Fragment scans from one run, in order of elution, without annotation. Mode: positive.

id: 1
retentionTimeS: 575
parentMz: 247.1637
mz: [124.0829, 148.0882, 165.1146, 189.1151, 190.0585, 206.0780, 206.1426, 222.9279, 228.2315, 230.1139, 247.1661]
int: [1.000, 0.261, 0.131, 0.111, 0.067, 0.083, 0.115, 0.073, 0.048, 0.035, 0.150]

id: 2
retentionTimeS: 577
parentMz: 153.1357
mz: [96.0759, 98.0823, 111.0896, 137.0930, 153.1371]
int: [0.107, 0.081, 0.062, 0.089, 1.000]

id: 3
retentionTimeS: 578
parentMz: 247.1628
mz: [124.0862, 125.0841, 162.0429, 189.1054, 206.1421, 229.0804, 245.1504, 247.1629]
int: [1.000, 0.063, 0.118, 0.079, 0.260, 0.142, 0.087, 0.350]

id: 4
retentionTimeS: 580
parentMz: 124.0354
mz: [83.0585, 84.0648, 85.0502, 107.0541, 124.0363]
int: [0.076, 0.071, 0.060, 0.038, 1.000]

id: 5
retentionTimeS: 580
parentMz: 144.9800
mz: [121.9644, 122.9594, 123.9595, 131.9605, 144.9787]
int: [1.000, 0.037, 0.096, 0.116, 0.172]

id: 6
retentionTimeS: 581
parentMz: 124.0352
mz: [83.0593, 97.0486, 124.0352]
int: [0.112, 0.130, 1.000]

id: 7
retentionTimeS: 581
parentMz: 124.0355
mz: [81.0686, 83.0573, 124.0350]
int: [0.047, 0.065, 1.000]

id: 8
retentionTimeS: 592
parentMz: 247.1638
mz: [82.9456, 84.0566, 107.0596, 124.0418, 124.0839, 125.0576, 125.0882, 147.1140, 207.0915, 230.1430, 247.1630]
int: [0.075, 0.064, 0.163, 0.092, 1.000, 0.085, 0.102, 0.119, 0.078, 0.075, 0.142]

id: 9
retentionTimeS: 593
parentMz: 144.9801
mz: [121.9644, 123.9617, 131.9601, 144.9805]
int: [1.000, 0.113, 0.095, 0.160]

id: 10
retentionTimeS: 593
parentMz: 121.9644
mz: [105.0697, 121.9649]
int: [0.038, 1.000]

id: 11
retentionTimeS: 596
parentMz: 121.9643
mz: [98.9464, 121.9643]
int: [0.043, 1.000]

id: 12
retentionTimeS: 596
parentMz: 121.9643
mz: [82.0286, 98.9472, 106.0623, 121.9633]
int: [0.037, 0.068, 0.023, 1.000]

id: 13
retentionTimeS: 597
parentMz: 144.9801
mz: [121.9641, 123.9625, 131.9591, 144.9796]
int: [1.000, 0.069, 0.140, 0.152]

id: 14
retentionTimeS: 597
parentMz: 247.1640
mz: [80.9468, 107.9594, 124.0568, 124.0858, 134.0689, 148.0877, 149.0911, 206.1469, 247.1641]
int: [0.033, 0.048, 0.037, 1.000, 0.037, 0.042, 0.042, 0.056, 0.116]

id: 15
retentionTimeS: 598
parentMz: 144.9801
mz: [121.9641, 122.9666, 123.9621, 131.9610, 144.9803]
int: [1.000, 0.031, 0.059, 0.100, 0.109]

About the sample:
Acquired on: maXis
Method: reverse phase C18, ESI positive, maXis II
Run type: blank
Dataset: twin study
MassIVE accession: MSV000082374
